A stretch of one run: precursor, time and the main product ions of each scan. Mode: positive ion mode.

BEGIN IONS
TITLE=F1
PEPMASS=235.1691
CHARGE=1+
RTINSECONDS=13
69.0715 5
73.8997 6
79.9304 5
84.0132 6
90.1247 9
90.9881 5
104.9949 5
150.9591 12
163.1545 5
169.9832 5
174.9679 13
176.1061 4
177.0715 8
178.9857 49
189.1762 17
193.0563 13
199.0427 6
207.1682 15
217.0685 100
218.0200 12
219.1511 7
235.1724 31
END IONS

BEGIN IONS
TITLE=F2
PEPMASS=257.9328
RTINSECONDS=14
112.0953 6
115.1241 12
116.0503 7
163.8912 25
183.9234 19
186.1338 11
194.0939 9
198.1504 24
206.2245 10
208.7529 13
209.7532 6
211.1194 14
212.2150 10
212.8233 9
214.9424 15
215.9629 37
216.9098 6
217.8064 17
220.1910 8
240.2480 56
241.0676 100
254.0263 10
END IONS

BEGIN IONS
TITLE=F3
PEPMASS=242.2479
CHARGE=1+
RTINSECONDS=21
88.1002 33
93.9913 15
99.1084 13
126.8771 22
156.9790 29
180.0827 28
182.1438 26
183.1318 62
186.1085 13
187.0555 24
195.0100 30
198.1196 43
199.1456 38
200.1943 55
201.1181 25
201.9233 28
207.1546 50
214.2613 34
216.0573 19
224.1678 100
225.0356 94
225.9722 61
END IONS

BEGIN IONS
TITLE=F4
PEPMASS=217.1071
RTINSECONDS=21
111.0440 12
155.0703 46
173.0808 32
199.0981 6
217.1071 100
END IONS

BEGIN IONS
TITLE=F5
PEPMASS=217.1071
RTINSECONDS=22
97.0583 2
116.8554 5
133.0330 11
137.0600 2
155.0891 73
157.1016 16
157.9668 7
173.1138 100
174.1935 4
175.1386 13
199.1444 95
200.1653 9
END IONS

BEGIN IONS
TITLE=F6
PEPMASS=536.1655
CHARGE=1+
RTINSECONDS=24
147.0648 12
149.0447 41
159.8572 7
163.0826 6
220.9921 7
221.0836 10
223.0626 12
259.0092 7
281.0513 100
299.0616 70
307.1513 9
341.0177 12
344.9764 16
383.2787 6
397.1470 7
415.0363 51
END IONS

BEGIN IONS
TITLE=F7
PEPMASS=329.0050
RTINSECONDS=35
123.0320 4
129.0817 6
175.1041 11
176.9687 10
204.9077 5
209.0852 13
211.1432 4
225.1945 6
247.1092 5
250.9797 100
252.9930 97
254.0609 7
255.1849 8
267.1122 4
269.0778 31
271.3068 4
273.1713 5
285.0959 9
288.0298 6
297.2144 5
310.8223 9
312.3224 5
END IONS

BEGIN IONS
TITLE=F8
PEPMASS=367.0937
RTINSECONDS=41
111.0376 2
128.9252 4
147.1956 2
153.1853 3
164.9632 3
207.2345 3
223.0118 5
235.1188 3
246.0484 7
265.0462 14
275.2126 5
281.2512 4
283.3138 8
306.9641 8
309.0574 100
310.3664 5
325.1894 3
330.8180 8
340.1631 43
349.2370 17
350.2673 3
359.1045 4
END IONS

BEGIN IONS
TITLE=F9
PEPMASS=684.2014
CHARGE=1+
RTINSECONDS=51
266.9908 4
281.1221 3
341.0942 22
355.1471 22
369.2394 4
429.2308 100
440.5345 3
445.2791 3
481.5616 3
557.6340 2
559.7480 4
575.7664 6
584.0443 4
586.6019 3
603.3828 3
627.8554 5
641.0830 3
655.3201 3
662.5628 7
666.7382 4
667.6758 4
675.2849 4
END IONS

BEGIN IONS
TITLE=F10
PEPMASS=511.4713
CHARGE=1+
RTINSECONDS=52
99.1017 3
128.8905 8
166.9233 3
168.2001 4
173.1163 4
311.1828 100
315.3263 5
318.9451 5
329.3598 28
361.2703 11
370.3405 10
371.3634 4
400.1254 3
415.0305 3
424.4158 5
453.3843 3
467.0722 8
468.2985 3
477.2258 4
484.7589 3
485.7179 3
493.5995 3
END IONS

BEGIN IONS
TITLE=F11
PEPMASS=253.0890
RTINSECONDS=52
98.9398 6
113.0626 4
119.9045 3
121.0352 3
123.1558 15
129.0934 11
133.0349 8
135.1628 3
149.1874 3
153.0876 5
171.0927 5
173.1764 4
175.0458 6
177.1102 12
183.0803 5
189.1047 3
193.2009 4
207.2306 15
208.0516 13
211.0345 9
217.2162 17
235.1893 100
END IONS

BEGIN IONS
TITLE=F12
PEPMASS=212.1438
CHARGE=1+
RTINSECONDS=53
84.0159 12
99.0529 5
111.9227 12
125.1386 6
126.0924 15
134.1046 7
137.0577 7
153.0021 16
159.1104 8
168.1516 6
170.1461 9
171.0012 6
177.1259 5
193.9572 67
195.1118 100
END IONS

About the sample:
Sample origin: Homo sapiens
Mass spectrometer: LTQ Orbitrap Velos
Preparation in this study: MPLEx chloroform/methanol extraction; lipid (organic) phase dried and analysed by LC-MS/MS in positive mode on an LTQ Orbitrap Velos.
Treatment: MERS-CoV expressing RFP infection
Method: lipidomics, positive mode
Time: 7 hours
Material: Calu-3 2B4 cells
Title: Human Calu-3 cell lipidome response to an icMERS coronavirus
